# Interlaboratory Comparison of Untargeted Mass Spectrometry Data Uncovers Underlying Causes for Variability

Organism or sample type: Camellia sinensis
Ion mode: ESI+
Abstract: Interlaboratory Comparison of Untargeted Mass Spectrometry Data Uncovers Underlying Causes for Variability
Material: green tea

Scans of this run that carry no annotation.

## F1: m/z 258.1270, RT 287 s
230.119; 100 | 196.005; 86 | 195.013; 51 | 202.123; 41 | 136.930; 29 | 231.117; 21 | 194.012; 20 | 212.108; 19 | 174.128; 15 | 160.080; 13 | 179.961; 10 | 162.061; 10 | 203.128; 10 | 229.139; 9 | 197.013; 9 | 184.112; 7 | 229.093; 7 | 197.085; 7

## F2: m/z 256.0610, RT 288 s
194.010; 100 | 195.012; 12 | 196.006; 10 | 165.978; 4 | 167.994; 3 | 194.049; 1 | 197.008; 1

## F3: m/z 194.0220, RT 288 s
138.067; 100 | 113.964; 31 | 165.979; 22 | 135.044; 13 | 136.022; 11 | 139.069; 9 | 72.937; 8 | 110.073; 7 | 71.952; 5 | 164.068; 5 | 115.964; 4 | 164.078; 4 | 160.021; 3 | 167.971; 2 | 166.983; 2

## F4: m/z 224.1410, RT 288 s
165.055; 100 | 121.065; 34 | 101.951; 33 | 93.071; 33 | 166.059; 10 | 97.969; 9 | 79.054; 7 | 141.961; 6 | 119.050; 5 | 58.065; 4 | 142.976; 4 | 138.970; 4 | 141.936; 4 | 122.065; 3 | 94.073; 3 | 137.964; 3 | 80.059; 3 | 60.080; 3

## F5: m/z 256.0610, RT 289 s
194.010; 100 | 195.012; 11 | 196.005; 8 | 165.978; 4 | 167.994; 3 | 136.931; 1 | 194.047; 1

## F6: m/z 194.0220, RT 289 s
138.067; 100 | 113.964; 27 | 135.045; 14 | 139.069; 8 | 110.071; 7 | 72.937; 6 | 71.954; 6 | 165.979; 4 | 115.965; 4 | 136.021; 3 | 114.949; 2 | 110.954; 2 | 160.023; 2 | 112.981; 2 | 136.046; 2 | 113.942; 2 | 114.966; 2 | 164.071; 2

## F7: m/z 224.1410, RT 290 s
165.055; 100 | 93.070; 37 | 121.066; 30 | 101.949; 27 | 166.060; 12 | 79.055; 9 | 142.970; 7 | 97.969; 7 | 91.055; 5 | 122.068; 5 | 137.964; 4 | 119.047; 4 | 60.081; 4 | 94.074; 3 | 81.072; 2 | 182.962; 2 | 167.066; 2 | 207.034; 2

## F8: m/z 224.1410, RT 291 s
165.055; 100 | 93.070; 31 | 121.065; 29 | 101.950; 21 | 79.054; 9 | 166.059; 8 | 97.969; 7 | 122.066; 6 | 142.977; 4 | 141.960; 4 | 60.080; 4 | 77.039; 3 | 94.073; 3 | 137.968; 3 | 58.066; 3 | 119.050; 3 | 99.969; 2 | 141.937; 2

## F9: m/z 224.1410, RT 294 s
165.055; 100 | 93.070; 40 | 101.951; 33 | 121.065; 28 | 97.968; 10 | 166.058; 10 | 79.055; 8 | 58.066; 5 | 182.963; 4 | 100.114; 4 | 119.048; 3 | 94.072; 3 | 142.980; 3 | 180.171; 3 | 141.957; 2 | 167.059; 2 | 207.138; 2 | 91.058; 2

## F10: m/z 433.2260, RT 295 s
155.071; 100 | 389.180; 29 | 217.107; 29 | 173.082; 25 | 156.074; 10 | 390.183; 7 | 261.133; 6 | 345.154; 6 | 111.045; 5 | 199.098; 3 | 218.110; 3 | 174.085; 3 | 371.167; 1 | 346.158; 1 | 391.189; 1

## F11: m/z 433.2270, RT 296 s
155.071; 100 | 389.180; 23 | 173.081; 23 | 217.108; 20 | 156.076; 8 | 345.156; 6 | 261.135; 5 | 111.046; 5 | 218.111; 5 | 390.180; 3 | 199.095; 3 | 431.049; 2 | 157.081; 2 | 262.140; 2 | 269.181; 2 | 177.061; 1 | 393.293; 1 | 346.157; 1

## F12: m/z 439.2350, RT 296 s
139.038; 100 | 121.105; 59 | 205.159; 45 | 423.365; 45 | 233.196; 43 | 381.189; 43 | 179.146; 41 | 386.818; 39 | 123.048; 33 | 205.194; 33 | 201.160; 32 | 424.360; 32 | 123.072; 30 | 173.041; 30 | 381.168; 29 | 191.187; 29 | 189.166; 29 | 231.171; 27

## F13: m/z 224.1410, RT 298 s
165.055; 100 | 121.066; 42 | 93.070; 33 | 101.950; 28 | 166.061; 16 | 79.055; 10 | 119.052; 6 | 141.960; 5 | 58.066; 4 | 97.969; 4 | 142.977; 4 | 137.964; 4 | 94.074; 3 | 91.054; 3 | 103.055; 3 | 141.938; 3 | 100.115; 2 | 60.080; 2

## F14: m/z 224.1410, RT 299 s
165.055; 100 | 93.070; 39 | 121.065; 33 | 101.951; 17 | 79.054; 6 | 166.060; 5 | 97.971; 5 | 119.050; 4 | 91.055; 4 | 141.935; 3 | 99.970; 3 | 141.958; 2 | 94.075; 2 | 182.960; 2 | 122.065; 2 | 97.946; 2 | 58.067; 2 | 122.076; 2

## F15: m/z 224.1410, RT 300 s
165.055; 100 | 93.070; 35 | 101.951; 33 | 121.066; 32 | 166.058; 13 | 79.055; 8 | 97.970; 7 | 142.978; 7 | 119.049; 6 | 182.962; 5 | 60.080; 4 | 94.075; 4 | 58.066; 3 | 122.067; 3 | 145.931; 3 | 141.953; 3 | 138.974; 2 | 137.962; 2

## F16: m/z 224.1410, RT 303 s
165.056; 100 | 93.070; 34 | 121.065; 31 | 101.950; 24 | 166.057; 13 | 79.055; 10 | 97.969; 7 | 58.066; 5 | 142.980; 5 | 137.966; 5 | 94.074; 4 | 182.964; 4 | 122.066; 4 | 141.959; 4 | 60.082; 3 | 119.050; 2 | 147.044; 2 | 91.058; 2

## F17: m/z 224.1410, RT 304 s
165.055; 100 | 121.064; 27 | 93.071; 24 | 101.951; 23 | 166.058; 9 | 97.969; 7 | 79.054; 7 | 142.976; 5 | 137.965; 5 | 91.054; 4 | 119.048; 3 | 141.938; 3 | 165.029; 3 | 58.064; 3 | 138.972; 3 | 141.960; 3 | 60.081; 2 | 122.069; 2

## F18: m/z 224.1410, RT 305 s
165.055; 100 | 121.065; 31 | 93.070; 27 | 101.950; 19 | 166.058; 12 | 79.054; 8 | 60.081; 6 | 119.050; 5 | 97.970; 4 | 142.977; 4 | 149.025; 4 | 58.065; 3 | 91.053; 3 | 141.956; 3 | 99.970; 3 | 138.969; 3 | 137.963; 2 | 122.070; 2

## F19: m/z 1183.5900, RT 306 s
625.156; 100 | 626.161; 13 | 343.062; 6 | 816.244; 6 | 626.183; 6

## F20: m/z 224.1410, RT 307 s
165.055; 100 | 93.071; 32 | 121.064; 26 | 101.951; 19 | 79.055; 11 | 166.060; 9 | 58.065; 7 | 141.960; 4 | 142.976; 4 | 119.048; 3 | 138.972; 3 | 91.053; 3 | 137.966; 3 | 97.970; 2 | 182.956; 2 | 99.970; 1 | 60.081; 1 | 122.065; 1

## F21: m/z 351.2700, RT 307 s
259.206; 100 | 147.117; 31 | 241.194; 30 | 231.210; 18 | 135.117; 17 | 260.206; 13 | 133.107; 11 | 161.128; 11 | 148.124; 9 | 161.140; 9 | 133.098; 8 | 150.135; 8 | 105.074; 8 | 103.076; 8 | 81.071; 7 | 171.115; 6 | 123.116; 6 | 159.120; 6

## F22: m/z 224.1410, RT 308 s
165.056; 100 | 93.071; 30 | 101.951; 20 | 121.065; 19 | 166.058; 12 | 79.054; 8 | 119.048; 4 | 58.066; 4 | 142.979; 4 | 97.968; 4 | 122.069; 4 | 99.970; 3 | 137.965; 3 | 167.057; 2 | 91.055; 2 | 182.968; 2 | 60.079; 2 | 179.129; 2

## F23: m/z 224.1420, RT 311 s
165.055; 100 | 187.132; 36 | 93.070; 36 | 121.066; 35 | 101.950; 31 | 166.058; 11 | 79.055; 7 | 97.969; 6 | 137.965; 5 | 58.065; 4 | 141.935; 4 | 138.969; 4 | 119.049; 3 | 141.961; 3 | 94.074; 3 | 186.128; 3 | 60.080; 3 | 193.160; 2

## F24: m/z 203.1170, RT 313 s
124.964; 100 | 121.045; 82 | 165.976; 80 | 165.127; 54 | 107.088; 49 | 161.131; 47 | 147.116; 40 | 84.046; 39 | 187.072; 37 | 163.113; 35 | 110.018; 34 | 183.974; 33 | 122.969; 32 | 165.984; 32 | 119.024; 31 | 169.113; 31 | 164.006; 31 | 163.072; 29

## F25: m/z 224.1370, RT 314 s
165.054; 100 | 195.005; 69 | 187.130; 53 | 93.070; 34 | 101.950; 33 | 121.065; 23 | 165.977; 22 | 195.988; 19 | 167.993; 13 | 166.060; 11 | 79.055; 10 | 179.994; 10 | 197.000; 9 | 196.007; 8 | 208.011; 8 | 209.990; 7 | 142.975; 6 | 207.004; 6

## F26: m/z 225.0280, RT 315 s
165.055; 100 | 121.065; 38 | 93.071; 34 | 101.950; 32 | 195.005; 14 | 187.133; 13 | 166.059; 13 | 79.053; 11 | 175.149; 8 | 165.978; 7 | 95.086; 7 | 142.978; 7 | 122.069; 5 | 187.120; 5 | 97.968; 5 | 91.055; 4 | 195.986; 4 | 137.097; 4

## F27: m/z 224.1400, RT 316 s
165.055; 100 | 93.071; 30 | 121.065; 29 | 101.950; 27 | 187.129; 7 | 119.051; 7 | 166.059; 7 | 79.054; 6 | 137.965; 5 | 142.978; 5 | 175.148; 4 | 95.085; 4 | 94.073; 4 | 109.102; 4 | 195.004; 3 | 97.968; 3 | 58.064; 3 | 60.083; 3

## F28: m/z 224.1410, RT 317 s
165.055; 100 | 93.071; 34 | 121.066; 28 | 101.950; 25 | 166.056; 11 | 79.054; 9 | 175.149; 5 | 193.163; 5 | 119.049; 4 | 58.065; 4 | 211.173; 3 | 83.085; 3 | 109.101; 3 | 97.968; 3 | 123.123; 3 | 81.070; 3 | 138.978; 2 | 97.101; 2

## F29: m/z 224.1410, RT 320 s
165.056; 100 | 93.071; 38 | 121.064; 28 | 101.950; 23 | 79.054; 12 | 175.150; 8 | 166.057; 6 | 119.048; 5 | 95.085; 5 | 109.102; 5 | 193.158; 4 | 97.970; 4 | 58.064; 4 | 187.128; 4 | 83.086; 3 | 91.054; 3 | 210.184; 3 | 81.071; 3

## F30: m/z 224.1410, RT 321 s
165.055; 100 | 101.950; 27 | 121.066; 26 | 93.070; 26 | 166.058; 11 | 79.054; 11 | 95.086; 6 | 109.101; 6 | 175.147; 4 | 119.050; 4 | 193.160; 3 | 60.081; 3 | 138.971; 3 | 58.068; 3 | 97.969; 3 | 81.069; 3 | 142.978; 2 | 151.148; 2

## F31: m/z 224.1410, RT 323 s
165.055; 100 | 93.071; 30 | 121.066; 28 | 101.952; 24 | 166.058; 13 | 95.086; 9 | 109.102; 8 | 119.051; 7 | 175.146; 6 | 79.055; 5 | 97.970; 5 | 193.159; 4 | 207.032; 4 | 137.965; 4 | 142.980; 3 | 141.938; 3 | 208.031; 3 | 94.073; 3

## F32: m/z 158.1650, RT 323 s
102.092; 100 | 103.096; 7 | 129.071; 7 | 117.967; 6 | 117.957; 5 | 115.966; 4 | 131.085; 4 | 119.084; 3 | 57.070; 3 | 78.932; 2 | 96.962; 2 | 116.110; 2 | 93.045; 2 | 74.938; 2 | 91.057; 2 | 116.974; 2 | 128.062; 2

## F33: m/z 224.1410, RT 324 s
165.056; 100 | 93.070; 40 | 121.064; 21 | 101.951; 21 | 207.033; 20 | 79.055; 12 | 166.059; 10 | 208.034; 7 | 175.150; 6 | 137.965; 5 | 119.049; 5 | 60.081; 4 | 101.965; 4 | 95.089; 4 | 142.974; 3 | 141.963; 3 | 109.105; 3 | 193.162; 3

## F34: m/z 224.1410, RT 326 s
165.056; 100 | 93.070; 31 | 121.065; 29 | 101.951; 20 | 166.059; 13 | 185.012; 7 | 79.055; 6 | 207.034; 6 | 119.055; 5 | 167.002; 5 | 208.034; 4 | 97.968; 4 | 94.072; 3 | 122.069; 3 | 60.080; 3 | 142.975; 3 | 151.078; 3 | 141.957; 3

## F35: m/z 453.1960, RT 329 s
155.071; 100 | 409.150; 80 | 237.076; 54 | 193.050; 40 | 281.103; 21 | 410.153; 19 | 365.123; 16 | 156.075; 8 | 238.080; 7 | 347.112; 5 | 194.054; 5 | 149.023; 5 | 111.045; 4 | 282.105; 4 | 411.156; 3 | 303.084; 3 | 366.126; 2 | 255.080; 2

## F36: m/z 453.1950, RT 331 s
155.071; 100 | 409.149; 75 | 237.076; 46 | 193.050; 36 | 410.156; 24 | 281.105; 19 | 365.124; 16 | 413.261; 11 | 111.043; 9 | 238.082; 7 | 194.049; 7 | 156.075; 6 | 149.025; 5 | 437.339; 5 | 241.052; 4 | 191.172; 3 | 347.101; 3 | 139.040; 3

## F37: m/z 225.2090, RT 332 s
100.113; 100 | 143.119; 30 | 83.086; 12 | 101.116; 8 | 165.055; 6 | 61.040; 3 | 144.120; 3

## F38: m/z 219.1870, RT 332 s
203.143; 100 | 119.048; 31 | 163.040; 21 | 178.119; 17 | 204.149; 14 | 136.933; 9 | 164.039; 4 | 58.062; 3 | 141.010; 3 | 147.119; 3

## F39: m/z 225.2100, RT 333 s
100.113; 100 | 143.118; 34 | 83.086; 12 | 101.116; 7 | 165.055; 5 | 61.040; 3

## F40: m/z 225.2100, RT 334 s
100.113; 100 | 143.119; 34 | 165.056; 31 | 93.071; 12 | 83.086; 12 | 121.065; 10 | 101.116; 9 | 101.950; 8 | 166.057; 6 | 79.054; 4 | 61.040; 3

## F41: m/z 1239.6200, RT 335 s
625.159; 100 | 626.170; 16 | 339.093; 13 | 163.060; 10 | 638.421; 7 | 637.408; 7 | 343.076; 6 | 555.129; 6 | 239.175; 5 | 200.146; 5 | 213.170; 5 | 423.126; 5 | 639.170; 5 | 508.365; 4 | 1235.885; 4 | 593.756; 4 | 641.147; 4 | 968.530; 4

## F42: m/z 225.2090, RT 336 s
100.113; 100 | 165.056; 84 | 101.949; 34 | 143.118; 33 | 93.071; 30 | 121.065; 25 | 166.058; 17 | 83.086; 13 | 101.115; 7 | 61.039; 6 | 119.052; 5 | 79.054; 5 | 142.978; 5 | 58.066; 4 | 60.080; 4 | 94.073; 4

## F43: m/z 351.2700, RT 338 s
259.206; 100 | 241.196; 23 | 147.118; 22 | 161.134; 19 | 260.208; 17 | 135.117; 16 | 133.103; 12 | 175.150; 11 | 121.102; 10 | 119.086; 10 | 149.134; 10 | 231.209; 9 | 159.117; 8 | 185.131; 8 | 171.118; 7 | 163.149; 7 | 242.196; 6 | 107.086; 5

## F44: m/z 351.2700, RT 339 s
259.205; 100 | 241.194; 24 | 147.116; 21 | 161.133; 18 | 260.210; 18 | 175.147; 13 | 133.102; 13 | 149.133; 13 | 135.117; 12 | 121.102; 11 | 145.102; 8 | 242.197; 8 | 171.116; 7 | 107.086; 7 | 119.087; 6 | 159.116; 6 | 185.132; 6 | 231.213; 6

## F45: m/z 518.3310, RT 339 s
479.155; 100 | 184.073; 23 | 104.108; 20 | 480.162; 19 | 419.323; 14 | 480.140; 13 | 478.147; 11 | 211.153; 9 | 419.343; 7 | 401.328; 7 | 203.179; 7 | 402.315; 7 | 239.166; 6 | 109.104; 6 | 389.312; 6 | 183.119; 6 | 500.308; 5 | 438.166; 5

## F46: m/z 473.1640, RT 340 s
429.118; 100 | 385.092; 42 | 430.122; 24 | 341.065; 18 | 386.094; 10 | 149.024; 8 | 193.050; 5 | 431.123; 5 | 342.068; 3 | 175.041; 2 | 387.097; 2 | 297.040; 1

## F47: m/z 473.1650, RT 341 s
429.118; 100 | 385.092; 45 | 430.122; 24 | 341.065; 19 | 149.024; 11 | 386.094; 10 | 193.050; 6 | 342.067; 5 | 431.125; 4 | 387.094; 2 | 175.038; 2

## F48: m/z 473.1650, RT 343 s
429.118; 100 | 385.092; 44 | 430.119; 43 | 341.065; 30 | 149.022; 17 | 335.265; 15 | 386.091; 12 | 445.353; 11 | 362.982; 10 | 193.046; 9 | 386.107; 8 | 431.131; 7 | 429.179; 7 | 366.208; 6 | 336.264; 5 | 456.325; 5 | 351.129; 5 | 217.125; 5

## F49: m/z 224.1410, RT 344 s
165.056; 100 | 93.070; 34 | 101.950; 32 | 121.065; 25 | 100.112; 14 | 119.049; 6 | 79.053; 6 | 143.120; 4 | 166.054; 4 | 182.962; 4 | 166.064; 4 | 138.968; 4 | 99.970; 3 | 60.080; 2 | 91.053; 2 | 137.965; 2 | 141.935; 2 | 94.076; 2

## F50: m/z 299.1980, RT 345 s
180.138; 100 | 240.230; 78 | 109.103; 42 | 241.233; 40 | 273.193; 34 | 163.047; 26 | 193.121; 26 | 149.061; 25 | 213.068; 23 | 292.816; 22 | 259.128; 22 | 240.810; 21 | 240.258; 21 | 159.096; 19 | 238.896; 19 | 137.039; 18 | 285.173; 18 | 94.016; 17

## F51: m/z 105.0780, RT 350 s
79.056; 100 | 66.035; 66 | 91.056; 40 | 70.064; 35 | 67.052; 16 | 64.018; 12

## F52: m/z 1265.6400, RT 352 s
497.363; 100 | 437.342; 98 | 339.092; 81 | 419.330; 71 | 407.331; 47 | 515.370; 45 | 163.061; 44 | 498.365; 37 | 479.355; 37 | 425.341; 35 | 455.352; 31 | 673.397; 28 | 555.386; 27 | 321.082; 24 | 309.082; 24 | 438.345; 24 | 295.102; 22 | 420.333; 21

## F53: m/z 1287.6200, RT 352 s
625.158; 100 | 626.163; 18 | 685.405; 15 | 686.422; 8

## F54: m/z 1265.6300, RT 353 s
339.092; 100 | 407.330; 78 | 437.342; 75 | 419.330; 65 | 163.060; 62 | 497.359; 54 | 585.394; 40 | 515.375; 38 | 425.339; 37 | 309.080; 33 | 467.350; 31 | 455.353; 31 | 295.103; 30 | 603.404; 28 | 479.348; 26 | 567.382; 23 | 449.343; 22 | 426.348; 21

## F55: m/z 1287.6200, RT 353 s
625.157; 100 | 685.404; 13 | 686.414; 10 | 685.430; 9 | 339.096; 8 | 626.158; 8 | 419.327; 5 | 685.378; 5 | 1105.482; 4 | 627.159; 4 | 626.186; 4 | 892.045; 4

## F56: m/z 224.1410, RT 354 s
165.055; 100 | 93.070; 32 | 101.951; 26 | 121.066; 24 | 166.059; 11 | 100.113; 11 | 119.050; 6 | 79.053; 6 | 122.069; 4 | 94.076; 3 | 143.116; 3 | 91.055; 3 | 58.065; 3 | 182.965; 2 | 142.977; 2 | 119.086; 2 | 97.969; 2 | 137.966; 2

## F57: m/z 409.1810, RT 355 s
321.111; 100 | 310.272; 73 | 129.050; 51 | 127.116; 50 | 347.074; 50 | 289.098; 46 | 257.130; 44

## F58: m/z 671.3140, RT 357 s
283.153; 100 | 659.136; 62 | 207.097; 31 | 359.206; 21 | 165.045; 11 | 229.151; 9 | 662.769; 9 | 284.152; 9 | 137.127; 9 | 419.337; 8 | 653.414; 7 | 634.028; 6 | 482.221; 6 | 613.376; 6 | 207.115; 6 | 291.035; 5 | 588.243; 5 | 261.032; 5

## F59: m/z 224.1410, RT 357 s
165.056; 100 | 121.064; 32 | 93.070; 30 | 101.950; 27 | 166.056; 10 | 79.054; 8 | 100.113; 6 | 119.049; 6 | 94.072; 5 | 58.065; 4 | 60.081; 4 | 166.065; 4 | 91.055; 3 | 122.067; 3 | 137.961; 3 | 182.963; 2 | 103.059; 2 | 142.984; 2

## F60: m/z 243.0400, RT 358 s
179.064; 100 | 72.045; 94 | 153.979; 82 | 162.080; 54 | 195.058; 50 | 164.041; 37 | 154.984; 20 | 149.030; 16 | 133.053; 13 | 88.022; 13 | 76.022; 13 | 225.014; 12 | 197.969; 12 | 136.022; 12 | 180.066; 11 | 178.056; 11 | 194.051; 10 | 163.079; 8

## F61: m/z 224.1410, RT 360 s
165.056; 100 | 93.070; 33 | 121.066; 32 | 101.951; 16 | 166.059; 11 | 100.113; 10 | 119.050; 9 | 79.055; 7 | 137.965; 3 | 94.075; 3 | 99.969; 3 | 83.087; 3 | 122.071; 2 | 138.967; 2 | 142.976; 2 | 182.965; 2 | 58.066; 2 | 179.124; 2

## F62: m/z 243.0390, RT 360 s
72.044; 100 | 179.064; 57 | 153.979; 43 | 195.057; 35 | 162.083; 29 | 154.984; 22 | 76.022; 22 | 164.039; 17 | 149.029; 15 | 107.086; 13 | 147.054; 12 | 147.119; 12 | 158.943; 11 | 101.949; 10 | 154.963; 9 | 136.024; 9 | 231.112; 8 | 225.023; 8

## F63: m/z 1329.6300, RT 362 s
625.157; 100 | 727.418; 93 | 728.423; 43 | 626.164; 24 | 729.418; 11 | 131.049; 10

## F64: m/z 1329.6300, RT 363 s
625.160; 100 | 727.414; 62 | 728.418; 45 | 626.161; 26 | 131.052; 6

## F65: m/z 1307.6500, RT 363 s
555.383; 100 | 339.092; 66 | 537.373; 59 | 419.331; 58 | 731.416; 45 | 556.387; 42 | 163.060; 42 | 131.050; 41 | 732.417; 29 | 437.340; 28 | 627.405; 24 | 295.100; 24 | 479.354; 24 | 401.319; 23 | 538.379; 23 | 321.079; 20 | 407.331; 20 | 309.081; 20

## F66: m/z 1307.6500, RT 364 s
555.383; 100 | 537.373; 55 | 731.416; 53 | 419.331; 52 | 339.092; 50 | 131.050; 37 | 556.387; 36 | 163.061; 34 | 732.418; 29 | 538.377; 27 | 437.341; 21 | 295.103; 21 | 627.404; 20 | 307.080; 19 | 401.322; 18 | 407.329; 17 | 479.353; 16 | 585.393; 16

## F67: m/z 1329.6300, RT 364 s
625.159; 100 | 727.419; 60 | 728.419; 30 | 626.163; 26 | 627.173; 6 | 729.423; 6

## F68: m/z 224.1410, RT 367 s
165.055; 100 | 93.070; 41 | 121.066; 26 | 101.950; 17 | 79.055; 7 | 166.058; 7 | 100.113; 6 | 119.049; 5 | 94.073; 4 | 142.974; 3 | 99.969; 3 | 122.072; 3 | 58.065; 3 | 182.959; 3 | 137.964; 2 | 141.934; 2 | 109.104; 2 | 77.041; 2

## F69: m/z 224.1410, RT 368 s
165.055; 100 | 93.070; 35 | 121.066; 29 | 101.951; 19 | 166.058; 13 | 100.112; 10 | 79.054; 8 | 142.976; 5 | 58.065; 4 | 60.082; 4 | 122.069; 4 | 99.971; 3 | 182.961; 3 | 83.085; 2 | 141.934; 2 | 138.970; 2 | 165.113; 2 | 183.103; 2

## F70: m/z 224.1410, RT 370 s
165.055; 100 | 93.071; 43 | 121.065; 30 | 101.950; 20 | 79.055; 10 | 166.060; 10 | 100.113; 7 | 119.050; 7 | 122.068; 5 | 142.977; 5 | 58.065; 4 | 60.081; 3 | 178.127; 3 | 167.064; 2 | 141.937; 2 | 143.115; 2 | 99.968; 2 | 91.056; 2

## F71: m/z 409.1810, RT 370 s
288.043; 100 | 270.167; 33 | 336.176; 29 | 310.272; 27 | 147.107; 26 | 175.070; 26 | 113.056; 25 | 261.083; 24 | 370.141; 21 | 330.152; 21 | 392.332; 20 | 225.055; 20 | 301.134; 20 | 192.178; 18 | 205.187; 18 | 391.237; 17 | 269.137; 17 | 135.120; 16

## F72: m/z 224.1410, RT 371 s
165.055; 100 | 93.070; 30 | 121.065; 27 | 101.950; 25 | 166.057; 10 | 79.055; 7 | 100.113; 5 | 122.068; 5 | 142.977; 4 | 119.049; 4 | 138.971; 3 | 58.065; 3 | 94.074; 3 | 77.035; 3 | 91.052; 2 | 148.046; 1 | 99.968; 1 | 182.965; 1

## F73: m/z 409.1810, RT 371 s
391.320; 100 | 289.112; 82 | 220.214; 44 | 134.109; 42 | 327.079; 38 | 351.247; 30 | 395.295; 30 | 234.010; 30 | 371.171; 29 | 218.172; 29 | 261.066; 28

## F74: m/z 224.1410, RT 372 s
165.055; 100 | 93.070; 32 | 121.066; 25 | 101.950; 19 | 79.055; 10 | 166.058; 8 | 138.972; 6 | 143.119; 6 | 119.050; 5 | 100.115; 4 | 94.072; 3 | 142.978; 3 | 58.065; 3 | 122.071; 2 | 182.962; 2 | 83.085; 2 | 60.081; 2 | 97.972; 2
